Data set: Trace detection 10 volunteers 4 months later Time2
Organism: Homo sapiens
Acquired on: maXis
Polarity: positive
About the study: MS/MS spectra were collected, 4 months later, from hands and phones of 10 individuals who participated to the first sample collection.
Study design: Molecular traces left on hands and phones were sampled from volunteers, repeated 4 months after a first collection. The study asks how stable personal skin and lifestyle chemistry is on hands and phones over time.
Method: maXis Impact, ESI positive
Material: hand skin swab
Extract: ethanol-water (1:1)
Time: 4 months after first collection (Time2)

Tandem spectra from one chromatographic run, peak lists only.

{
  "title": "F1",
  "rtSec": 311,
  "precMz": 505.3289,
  "peak_list": [[94.068, 76], [95.085, 56], [99.045, 56], [99.083, 67], [107.081, 58], [117.096, 69], [125.091, 64], [133.094, 76], [135.116, 54], [138.035, 68], [143.106, 69], [162.033, 58], [173.096, 83], [183.200, 71], [185.115, 66], [191.104, 62], [191.150, 61], [195.061, 59], [195.097, 60], [201.125, 54], [203.106, 127], [228.108, 53], [317.174, 118], [318.169, 65], [321.154, 53], [329.196, 54], [331.265, 66], [333.170, 59], [341.235, 58], [379.125, 63], [424.232, 64], [489.338, 54], [496.275, 58], [503.218, 72], [503.250, 63], [505.333, 999]]
}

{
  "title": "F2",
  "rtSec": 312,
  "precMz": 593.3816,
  "peak_list": [[131.034, 70], [145.084, 66], [159.105, 64], [161.127, 58], [165.077, 64], [171.099, 113], [177.078, 57], [177.118, 60], [198.150, 60], [203.126, 71], [211.101, 68], [227.127, 123], [230.253, 76], [255.161, 62], [267.147, 60], [271.186, 62], [272.107, 65], [275.195, 95], [288.290, 58], [295.166, 64], [349.211, 65], [379.214, 64], [391.115, 65], [397.216, 68], [409.203, 117], [414.260, 62], [415.249, 60], [447.069, 59], [454.374, 76], [470.819, 72], [556.372, 69], [560.333, 80], [590.338, 99], [590.783, 64], [591.391, 64], [593.387, 999]]
}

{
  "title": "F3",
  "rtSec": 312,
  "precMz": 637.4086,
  "peak_list": [[101.058, 75], [109.063, 75], [111.072, 72], [113.092, 70], [123.120, 70], [135.119, 87], [154.089, 77], [155.096, 75], [162.999, 85], [167.064, 72], [171.106, 78], [182.162, 82], [183.184, 85], [189.117, 85], [193.120, 98], [210.033, 83], [240.175, 71], [245.135, 114], [279.233, 81], [284.048, 94], [311.150, 74], [311.206, 81], [312.310, 99], [367.160, 140], [368.156, 75], [393.220, 83], [416.707, 79], [419.184, 71], [449.238, 78], [522.395, 86], [528.293, 79], [543.371, 77], [585.379, 79], [627.406, 89], [635.365, 140], [637.409, 999]]
}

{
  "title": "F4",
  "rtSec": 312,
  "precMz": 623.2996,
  "peak_list": [[102.065, 160], [120.089, 139], [132.089, 139], [135.102, 147], [146.087, 184], [150.127, 603], [151.114, 152], [175.147, 155], [182.127, 173], [183.100, 142], [183.172, 215], [188.105, 168], [195.108, 152], [212.104, 152], [218.134, 181], [223.937, 157], [225.082, 176], [225.132, 144], [227.125, 191], [233.157, 157], [259.176, 155], [263.141, 152], [264.178, 142], [330.309, 142], [349.202, 152], [398.196, 186], [435.195, 393], [437.206, 225], [438.215, 233], [579.379, 144], [604.332, 144], [607.320, 142], [621.306, 268], [621.376, 186], [621.527, 142], [623.302, 999]]
}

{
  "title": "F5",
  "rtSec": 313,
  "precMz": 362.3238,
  "peak_list": [[85.103, 18], [95.084, 13], [97.102, 20], [102.091, 27], [109.101, 13], [120.101, 76], [129.050, 16], [132.101, 16], [143.103, 16], [151.114, 15], [153.127, 14], [154.932, 17], [160.113, 14], [160.956, 31], [178.974, 14], [183.172, 114], [194.122, 16], [210.108, 14], [257.141, 26], [259.172, 13], [270.118, 14], [275.160, 15], [296.189, 15], [300.152, 15], [300.284, 17], [310.077, 15], [315.168, 16], [317.171, 13], [318.302, 47], [319.167, 16], [319.292, 16], [323.175, 15], [323.233, 13], [331.656, 18], [345.145, 17], [362.327, 999]]
}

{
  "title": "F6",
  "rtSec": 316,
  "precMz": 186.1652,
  "peak_list": [[88.086, 135], [114.091, 122], [119.960, 113], [122.093, 146], [122.135, 14], [126.903, 127], [126.970, 106], [128.104, 250], [129.102, 156], [130.977, 79], [139.973, 125], [142.122, 142], [143.954, 120], [143.985, 137], [156.136, 259], [157.145, 103], [161.127, 34], [161.967, 55], [163.964, 130], [170.155, 98], [171.089, 120], [182.148, 132], [186.166, 999]]
}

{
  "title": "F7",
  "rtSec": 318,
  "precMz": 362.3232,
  "peak_list": [[95.088, 78], [107.083, 87], [109.099, 161], [115.007, 95], [154.156, 85], [160.118, 75], [162.058, 83], [181.158, 103], [183.174, 712], [184.177, 102], [185.137, 85], [196.986, 87], [203.187, 88], [219.203, 109], [225.073, 100], [233.006, 75], [237.110, 92], [239.131, 98], [241.139, 85], [241.213, 110], [243.173, 105], [257.131, 125], [275.154, 231], [296.166, 90], [298.726, 85], [319.220, 85], [320.213, 103], [323.186, 129], [324.214, 92], [327.195, 81], [327.393, 85], [332.182, 81], [338.114, 93], [340.192, 98], [351.734, 95], [362.327, 999]]
}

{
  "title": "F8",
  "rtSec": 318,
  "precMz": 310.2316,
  "peak_list": [[98.105, 555], [109.065, 373], [135.074, 515], [137.096, 525], [140.110, 414], [142.937, 454], [153.124, 605], [160.002, 727], [165.018, 434], [168.082, 404], [177.041, 636], [188.127, 515], [193.123, 565], [195.133, 494], [199.149, 232], [217.198, 626], [247.150, 394], [251.152, 383], [259.083, 525], [261.037, 464], [267.169, 192], [272.153, 242], [281.220, 464], [289.081, 585], [291.162, 555], [291.192, 999], [291.230, 575], [292.201, 434], [294.002, 242]]
}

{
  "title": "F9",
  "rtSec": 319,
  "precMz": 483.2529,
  "peak_list": [[111.047, 59], [162.099, 70], [178.967, 189], [196.980, 94], [207.162, 82], [213.093, 54], [219.123, 65], [221.075, 52], [221.140, 54], [223.157, 52], [229.149, 59], [239.130, 122], [240.114, 72], [240.135, 67], [257.142, 80], [287.729, 52], [289.098, 65], [295.160, 84], [303.163, 54], [321.137, 68], [321.165, 58], [321.250, 52], [361.137, 161], [362.152, 54], [379.146, 339], [380.153, 92], [397.162, 53], [402.161, 117], [403.228, 54], [405.197, 61], [435.173, 54], [447.296, 73], [463.177, 53], [469.965, 77], [475.156, 65], [483.255, 999]]
}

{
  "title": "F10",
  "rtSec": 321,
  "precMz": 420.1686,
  "peak_list": [[86.106, 418], [121.039, 404], [138.049, 368], [160.955, 453], [178.974, 361], [183.168, 425], [190.109, 418], [207.099, 383], [207.173, 439], [208.057, 376], [227.066, 383], [229.134, 446], [239.133, 397], [257.135, 468], [259.098, 439], [275.149, 772], [283.159, 425], [296.135, 376], [318.282, 602], [349.192, 404], [355.198, 368], [361.136, 581], [361.721, 510], [363.259, 404], [370.148, 475], [371.291, 446], [377.178, 418], [379.142, 999], [381.127, 361], [388.659, 354], [395.088, 439], [397.156, 432], [398.152, 475], [403.164, 390], [414.187, 461], [415.205, 361]]
}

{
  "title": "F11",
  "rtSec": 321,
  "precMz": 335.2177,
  "peak_list": [[135.090, 181], [139.058, 149], [158.964, 217], [199.025, 107], [206.063, 132], [226.146, 128], [235.125, 156], [243.114, 210], [245.195, 149], [251.164, 135], [253.104, 174], [257.113, 156], [271.215, 36], [276.203, 149], [277.130, 128], [277.249, 85], [290.209, 160], [294.175, 203], [301.211, 149], [317.217, 167], [320.220, 128], [327.245, 153], [333.256, 388], [335.217, 999]]
}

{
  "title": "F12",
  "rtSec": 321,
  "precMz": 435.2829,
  "peak_list": [[95.048, 101], [115.071, 94], [120.858, 110], [121.040, 264], [123.042, 92], [133.099, 107], [139.047, 163], [141.128, 101], [157.079, 103], [181.160, 98], [201.142, 92], [216.105, 114], [248.161, 94], [261.214, 101], [288.208, 116], [324.121, 99], [334.202, 112], [335.199, 98], [337.115, 94], [337.232, 103], [341.133, 134], [341.345, 103], [363.122, 94], [367.150, 204], [370.142, 89], [390.300, 89], [397.152, 92], [397.263, 103], [400.248, 107], [409.176, 107], [417.273, 253], [418.285, 119], [428.180, 96], [429.210, 94], [433.257, 117], [435.285, 999]]
}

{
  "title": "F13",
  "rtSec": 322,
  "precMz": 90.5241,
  "peak_list": [[79.017, 999], [79.183, 106], [79.518, 299], [81.520, 232], [88.002, 256], [88.021, 444], [90.522, 511]]
}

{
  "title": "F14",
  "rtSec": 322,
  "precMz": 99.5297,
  "peak_list": [[88.002, 606], [88.021, 809], [89.004, 999]]
}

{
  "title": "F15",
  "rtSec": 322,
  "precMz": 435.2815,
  "peak_list": [[91.037, 164], [119.083, 142], [121.041, 517], [139.083, 167], [151.072, 148], [157.088, 161], [182.086, 178], [223.091, 167], [229.149, 148], [236.136, 129], [240.978, 153], [242.206, 161], [245.157, 153], [251.155, 145], [257.135, 123], [279.265, 161], [281.143, 134], [313.239, 148], [341.143, 123], [343.193, 120], [359.219, 120], [360.129, 120], [367.159, 419], [369.155, 126], [401.268, 161], [412.156, 126], [415.196, 123], [417.270, 616], [418.178, 211], [418.275, 145], [419.242, 159], [423.187, 208], [433.165, 131], [433.222, 137], [433.262, 525], [435.283, 999]]
}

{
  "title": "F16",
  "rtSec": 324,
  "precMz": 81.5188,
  "peak_list": [[79.016, 999]]
}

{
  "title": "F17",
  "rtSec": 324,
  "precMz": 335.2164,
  "peak_list": [[113.063, 324], [123.084, 278], [127.109, 180], [128.040, 83], [157.085, 65], [165.087, 190], [167.065, 185], [177.128, 254], [193.131, 185], [222.991, 176], [247.131, 254], [252.036, 143], [266.724, 60], [271.904, 88], [275.153, 157], [279.152, 157], [285.055, 190], [285.139, 259], [294.200, 199], [301.125, 162], [306.171, 278], [314.152, 185], [314.177, 264], [316.127, 106], [317.161, 134], [317.232, 180], [322.171, 342], [325.147, 213], [332.306, 88], [332.937, 111], [332.963, 97], [333.197, 245], [335.220, 999]]
}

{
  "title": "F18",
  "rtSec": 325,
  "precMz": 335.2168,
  "peak_list": [[121.099, 102], [145.103, 124], [151.092, 148], [163.104, 100], [171.104, 90], [195.053, 87], [198.192, 122], [205.079, 78], [217.098, 100], [219.070, 92], [221.066, 126], [227.069, 109], [229.056, 109], [233.107, 92], [235.116, 163], [258.120, 141], [261.173, 102], [264.234, 90], [265.069, 122], [266.198, 78], [271.143, 107], [273.120, 100], [288.050, 70], [289.020, 80], [290.179, 124], [291.153, 134], [291.227, 73], [297.246, 83], [314.177, 153], [315.268, 112], [316.216, 105], [320.160, 165], [320.220, 119], [333.200, 452], [333.253, 153], [335.219, 999]]
}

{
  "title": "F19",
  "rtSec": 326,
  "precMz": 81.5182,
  "peak_list": [[79.017, 999], [80.013, 179]]
}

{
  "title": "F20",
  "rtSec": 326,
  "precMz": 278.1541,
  "peak_list": [[81.070, 291], [85.027, 291], [95.083, 995], [96.085, 208], [109.102, 273], [119.083, 190], [121.026, 314], [128.017, 999], [129.022, 495], [130.011, 268], [151.147, 458], [152.153, 254], [165.094, 162], [173.093, 204], [189.035, 319], [189.070, 282], [197.042, 157], [210.091, 231], [218.172, 185], [237.088, 208], [243.092, 153], [257.122, 240], [276.147, 236], [278.158, 958]]
}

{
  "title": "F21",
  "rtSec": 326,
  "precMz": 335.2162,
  "peak_list": [[95.090, 192], [111.082, 222], [121.096, 281], [146.087, 170], [147.116, 196], [149.122, 104], [153.176, 248], [155.084, 78], [171.099, 41], [172.089, 189], [172.139, 226], [182.086, 218], [184.117, 189], [210.105, 222], [221.048, 166], [239.084, 92], [245.076, 148], [249.112, 185], [274.179, 126], [289.138, 144], [292.168, 204], [294.104, 100], [299.153, 137], [307.143, 163], [314.155, 122], [314.660, 181], [318.246, 115], [319.124, 152], [327.209, 163], [332.008, 81], [332.733, 111], [333.165, 266], [335.219, 999]]
}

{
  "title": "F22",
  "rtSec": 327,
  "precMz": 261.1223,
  "peak_list": [[112.989, 835], [132.006, 616], [139.108, 739], [153.023, 876], [169.087, 411], [183.116, 534], [201.091, 999], [203.135, 767], [217.066, 452], [221.157, 822], [222.186, 643], [233.121, 602], [238.091, 205], [239.134, 767], [245.129, 465]]
}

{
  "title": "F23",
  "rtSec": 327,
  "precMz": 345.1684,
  "peak_list": [[93.067, 60], [117.055, 77], [123.078, 49], [123.117, 54], [131.084, 57], [144.996, 59], [154.942, 56], [155.108, 57], [163.003, 999], [164.008, 49], [164.999, 117], [167.069, 50], [181.011, 52], [189.018, 56], [190.111, 51], [205.039, 65], [211.058, 72], [222.761, 70], [227.140, 63], [228.062, 67], [240.231, 166], [240.258, 70], [241.234, 57], [255.240, 58], [256.252, 60], [265.201, 56], [266.145, 61], [289.165, 97], [305.252, 51], [308.301, 63], [311.266, 71], [324.716, 72], [325.257, 58], [329.264, 57], [343.239, 69], [345.168, 384]]
}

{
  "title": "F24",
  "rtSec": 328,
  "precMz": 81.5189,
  "peak_list": [[78.996, 265], [79.015, 999], [79.270, 156]]
}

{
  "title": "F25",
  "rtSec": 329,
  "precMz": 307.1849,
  "peak_list": [[93.056, 627], [103.054, 523], [107.046, 697], [123.117, 592], [135.082, 569], [145.105, 523], [151.080, 488], [159.112, 453], [163.142, 325], [165.993, 709], [166.086, 592], [189.158, 651], [192.112, 488], [197.062, 685], [203.095, 709], [209.057, 418], [212.072, 418], [225.148, 604], [227.065, 441], [227.117, 500], [241.142, 592], [246.196, 511], [263.086, 465], [265.134, 848], [265.156, 662], [267.212, 662], [271.078, 999], [278.285, 511], [287.247, 720], [288.209, 453], [291.198, 988], [300.166, 674], [301.125, 581], [304.961, 488], [305.161, 895]]
}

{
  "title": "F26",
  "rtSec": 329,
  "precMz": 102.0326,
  "peak_list": [[79.016, 480], [82.023, 310], [82.078, 55], [84.956, 238], [87.993, 276], [88.022, 999], [90.015, 251], [92.020, 162], [92.072, 191], [97.029, 459], [100.035, 285], [100.126, 60]]
}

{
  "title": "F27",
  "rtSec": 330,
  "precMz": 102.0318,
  "peak_list": [[79.017, 999], [84.956, 97], [88.023, 892], [91.023, 344], [93.017, 79], [93.918, 92], [97.029, 153], [99.105, 76], [100.030, 163]]
}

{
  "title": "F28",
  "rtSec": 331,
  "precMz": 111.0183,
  "peak_list": [[86.939, 841], [87.002, 855], [88.023, 841], [91.030, 973], [97.025, 762], [99.013, 973], [99.905, 381], [100.009, 880], [105.011, 999], [106.013, 868]]
}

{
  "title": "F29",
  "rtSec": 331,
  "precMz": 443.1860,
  "peak_list": [[111.841, 247], [114.102, 189], [161.114, 233], [166.088, 222], [178.968, 574], [183.181, 203], [214.992, 218], [217.119, 193], [239.134, 490], [244.227, 265], [245.083, 203], [257.141, 596], [275.146, 396], [323.317, 229], [325.269, 360], [336.086, 229], [339.154, 207], [340.177, 236], [351.189, 193], [361.136, 327], [363.123, 214], [363.300, 240], [373.725, 200], [379.146, 999], [380.150, 650], [381.159, 222], [383.201, 196], [397.157, 269], [398.180, 243], [398.280, 193], [400.080, 287], [402.090, 193], [425.299, 294], [440.944, 222], [441.263, 276], [441.328, 203]]
}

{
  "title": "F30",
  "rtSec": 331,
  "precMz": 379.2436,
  "peak_list": [[109.063, 265], [149.059, 570], [150.060, 265], [151.063, 225], [160.960, 217], [170.028, 270], [178.963, 203], [181.014, 221], [195.181, 217], [215.094, 221], [242.225, 181], [247.215, 203], [249.150, 217], [251.123, 287], [255.116, 283], [257.145, 208], [263.128, 270], [264.146, 252], [267.150, 195], [311.126, 208], [319.256, 203], [333.166, 203], [334.865, 195], [337.106, 544], [338.110, 460], [339.212, 243], [340.188, 279], [348.293, 186], [357.170, 190], [359.269, 208], [364.121, 230], [370.100, 212], [375.094, 208], [377.190, 217], [377.240, 221], [379.247, 999]]
}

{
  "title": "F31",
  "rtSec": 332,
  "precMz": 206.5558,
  "peak_list": [[100.990, 86], [105.034, 665], [106.035, 218], [107.032, 68], [116.996, 77], [118.964, 73], [118.996, 60], [125.989, 71], [134.079, 67], [160.991, 265], [162.007, 80], [167.141, 44], [178.886, 100], [178.958, 54], [179.002, 190], [185.004, 77], [186.042, 181], [195.049, 999], [196.116, 80], [197.010, 257], [197.043, 93], [198.016, 57], [198.052, 84], [204.054, 84], [204.996, 70]]
}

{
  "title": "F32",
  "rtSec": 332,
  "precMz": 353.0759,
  "peak_list": [[83.086, 450], [85.068, 307], [95.084, 431], [99.083, 405], [109.098, 340], [149.090, 320], [158.075, 398], [167.105, 202], [183.100, 287], [184.998, 281], [193.123, 261], [223.136, 313], [253.171, 235], [267.036, 222], [267.059, 294], [280.260, 229], [283.106, 235], [295.159, 320], [301.204, 287], [305.120, 385], [305.204, 287], [310.185, 274], [313.179, 522], [323.222, 392], [327.170, 313], [329.084, 268], [331.195, 548], [331.202, 366], [331.319, 294], [335.250, 255], [336.279, 209], [349.192, 274], [351.185, 261], [351.213, 659], [351.308, 333], [353.074, 999]]
}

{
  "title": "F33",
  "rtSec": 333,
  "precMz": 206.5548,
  "peak_list": [[105.033, 661], [106.033, 221], [107.081, 182], [113.080, 57], [125.983, 132], [142.122, 147], [143.988, 120], [160.993, 269], [161.097, 159], [178.947, 27], [178.996, 278], [183.068, 155], [184.185, 203], [186.015, 212], [186.040, 144], [188.040, 194], [189.120, 150], [195.050, 999], [197.013, 293], [202.035, 129], [204.057, 155], [205.014, 120]]
}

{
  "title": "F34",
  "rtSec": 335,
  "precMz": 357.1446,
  "peak_list": [[99.118, 79], [113.093, 65], [123.111, 55], [125.006, 83], [142.939, 154], [153.127, 99], [155.037, 62], [160.010, 82], [188.122, 60], [195.136, 74], [201.142, 55], [207.168, 60], [211.137, 65], [215.132, 65], [216.129, 58], [221.167, 119], [239.125, 68], [239.159, 61], [245.226, 58], [255.180, 76], [258.120, 60], [272.144, 61], [275.192, 61], [282.280, 58], [293.207, 85], [303.243, 82], [314.189, 104], [317.331, 69], [318.192, 60], [333.199, 78], [353.213, 60], [355.151, 999], [355.200, 108], [355.270, 61], [355.314, 82], [357.145, 648]]
}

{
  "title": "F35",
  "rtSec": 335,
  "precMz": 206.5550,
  "peak_list": [[102.051, 438], [105.036, 584], [123.113, 662], [125.989, 494], [144.007, 999], [144.031, 550], [170.111, 640], [170.158, 539], [181.052, 651], [184.186, 864], [194.889, 348], [194.964, 202], [195.050, 471], [195.222, 180], [197.009, 640]]
}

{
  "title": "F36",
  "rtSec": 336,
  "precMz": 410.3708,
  "peak_list": [[79.890, 36], [97.102, 37], [119.049, 37], [154.119, 32], [163.156, 37], [170.150, 80], [182.154, 32], [193.157, 38], [212.191, 38], [223.172, 33], [249.225, 32], [252.233, 45], [254.246, 47], [266.249, 50], [268.156, 32], [305.301, 33], [332.331, 43], [334.275, 50], [338.341, 116], [348.325, 178], [349.145, 52], [349.328, 48], [350.338, 106], [358.134, 35], [358.313, 63], [367.144, 33], [367.370, 93], [368.376, 52], [376.319, 420], [377.323, 166], [379.757, 33], [393.263, 38], [393.347, 80], [408.203, 34], [408.291, 34], [410.376, 999]]
}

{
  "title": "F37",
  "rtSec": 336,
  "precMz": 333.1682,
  "peak_list": [[100.086, 115], [141.094, 112], [147.118, 58], [149.058, 473], [150.069, 111], [179.001, 70], [204.191, 97], [211.183, 87], [215.111, 91], [229.055, 66], [232.102, 98], [240.148, 58], [253.212, 999], [253.257, 48], [254.217, 239], [255.224, 58], [266.279, 84], [267.290, 89], [268.257, 59], [268.304, 73], [271.209, 66], [279.298, 91], [280.154, 56], [281.074, 106], [292.138, 75], [292.196, 83], [293.178, 58], [296.296, 70], [297.308, 78], [305.155, 103], [313.186, 190], [313.264, 66], [314.302, 105], [317.211, 67], [322.700, 115], [331.198, 66]]
}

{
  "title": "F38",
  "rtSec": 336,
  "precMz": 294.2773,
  "peak_list": [[93.073, 149], [97.066, 160], [97.098, 156], [109.096, 105], [113.097, 125], [133.102, 121], [139.068, 123], [139.120, 118], [151.107, 33], [153.129, 109], [165.166, 125], [167.106, 107], [171.156, 100], [177.128, 72], [178.998, 121], [182.182, 142], [196.199, 109], [211.169, 95], [214.913, 121], [223.127, 88], [229.086, 100], [238.252, 77], [246.068, 33], [247.162, 123], [265.252, 253], [270.138, 116], [275.209, 123], [277.177, 128], [279.927, 123], [294.277, 999]]
}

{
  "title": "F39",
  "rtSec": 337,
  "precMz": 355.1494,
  "peak_list": [[105.072, 42], [111.112, 39], [113.131, 36], [115.086, 35], [142.937, 99], [147.116, 45], [153.093, 41], [157.088, 44], [159.010, 67], [169.193, 37], [171.010, 44], [171.036, 46], [184.074, 43], [185.020, 40], [189.174, 52], [197.104, 44], [228.983, 36], [277.154, 37], [285.146, 34], [294.271, 62], [297.270, 40], [307.192, 47], [313.178, 154], [314.180, 39], [315.179, 78], [320.252, 36], [325.161, 38], [331.192, 168], [332.202, 60], [337.185, 34], [338.282, 46], [339.161, 38], [341.143, 38], [353.127, 36], [353.224, 39], [355.154, 999]]
}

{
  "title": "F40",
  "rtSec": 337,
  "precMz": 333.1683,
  "peak_list": [[97.059, 50], [101.064, 108], [105.036, 100], [107.011, 128], [149.060, 504], [149.093, 46], [150.062, 124], [189.109, 64], [192.120, 116], [208.088, 93], [209.045, 75], [209.103, 122], [229.152, 122], [233.188, 87], [233.219, 73], [244.080, 102], [251.900, 137], [253.214, 999], [253.279, 85], [253.811, 46], [254.135, 104], [254.167, 97], [254.221, 155], [263.070, 60], [265.293, 39], [270.266, 141], [271.140, 83], [284.307, 99], [286.269, 91], [289.102, 93], [293.170, 66], [293.204, 91], [315.155, 126], [331.172, 68], [331.188, 66], [331.202, 143]]
}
